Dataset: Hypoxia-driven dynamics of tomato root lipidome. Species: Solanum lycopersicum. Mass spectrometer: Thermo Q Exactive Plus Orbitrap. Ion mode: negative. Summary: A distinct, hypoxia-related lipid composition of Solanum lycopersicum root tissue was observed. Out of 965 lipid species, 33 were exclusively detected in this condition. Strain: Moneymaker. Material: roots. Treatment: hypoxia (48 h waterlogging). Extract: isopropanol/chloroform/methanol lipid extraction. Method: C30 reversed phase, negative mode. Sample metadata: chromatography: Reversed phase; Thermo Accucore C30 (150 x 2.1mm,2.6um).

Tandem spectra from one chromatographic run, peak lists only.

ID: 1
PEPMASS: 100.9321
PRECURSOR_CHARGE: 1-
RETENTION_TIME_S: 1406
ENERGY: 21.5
|m/z|Relative intensity|
|---:|---:|
|100.9321|100.00|
|99.9243|32.59|
|100.9245|31.62|
|100.9441|14.48|
END

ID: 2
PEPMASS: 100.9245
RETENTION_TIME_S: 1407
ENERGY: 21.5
|m/z|Relative intensity|
|---:|---:|
|100.9245|100.00|
|78.9106|2.41|
END

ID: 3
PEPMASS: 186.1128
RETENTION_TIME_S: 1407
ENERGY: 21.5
|m/z|Relative intensity|
|---:|---:|
|186.1123|100.00|
|125.0957|80.81|
|71.0454|41.36|
|158.8920|40.41|
|142.8967|26.03|
END

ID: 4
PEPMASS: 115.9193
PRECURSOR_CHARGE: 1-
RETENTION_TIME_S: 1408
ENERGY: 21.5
|m/z|Relative intensity|
|---:|---:|
|115.9193|100.00|
|99.9243|11.94|
|70.6013|1.87|
END

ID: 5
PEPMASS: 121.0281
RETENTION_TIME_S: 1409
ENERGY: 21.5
|m/z|Relative intensity|
|---:|---:|
|121.0281|100.00|
|77.9312|2.77|
|53.9807|2.69|
|83.9146|2.68|
END

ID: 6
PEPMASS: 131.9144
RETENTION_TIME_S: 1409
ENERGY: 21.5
|m/z|Relative intensity|
|---:|---:|
|115.9193|100.00|
|70.0195|22.42|
|99.9243|11.00|
|70.0154|5.11|
|100.9320|4.77|
END

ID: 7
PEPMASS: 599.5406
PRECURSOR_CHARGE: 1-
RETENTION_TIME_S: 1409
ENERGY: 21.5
|m/z|Relative intensity|
|---:|---:|
|599.5410|100.00|
|71.2252|17.61|
|555.5482|9.01|
|71.2291|8.37|
|208.0006|5.63|
|93.3689|4.69|
|66.6169|4.65|
|91.7971|4.50|
|105.7614|4.32|
|84.1880|3.94|
|79.5024|3.77|
|142.3036|3.66|
END

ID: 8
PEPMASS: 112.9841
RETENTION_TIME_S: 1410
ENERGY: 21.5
|m/z|Relative intensity|
|---:|---:|
|68.9942|100.00|
|112.9842|10.74|
END

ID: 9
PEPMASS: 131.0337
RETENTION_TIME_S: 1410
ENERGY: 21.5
|m/z|Relative intensity|
|---:|---:|
|113.9248|100.00|
|87.0436|88.77|
|131.0335|67.38|
|99.9242|65.14|
|85.0643|45.90|
|64.8932|25.02|
END

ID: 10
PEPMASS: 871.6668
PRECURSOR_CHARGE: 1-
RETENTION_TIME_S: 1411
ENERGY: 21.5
|m/z|Relative intensity|
|---:|---:|
|635.0034|100.00|
|169.1658|99.66|
|554.0929|83.79|
|290.1708|81.25|
|229.0293|77.73|
|190.8546|75.83|
|100.0251|72.17|
END

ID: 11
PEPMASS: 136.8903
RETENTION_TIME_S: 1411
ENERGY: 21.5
|m/z|Relative intensity|
|---:|---:|
|136.8905|100.00|
|93.0331|14.50|
|93.0441|7.89|
|97.1186|5.00|
|53.9671|4.99|
END

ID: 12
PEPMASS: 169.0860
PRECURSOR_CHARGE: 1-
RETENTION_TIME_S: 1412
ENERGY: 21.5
|m/z|Relative intensity|
|---:|---:|
|125.0958|100.00|
|169.0860|36.13|
|126.0991|6.42|
|125.0598|5.65|
|85.9796|4.56|
END
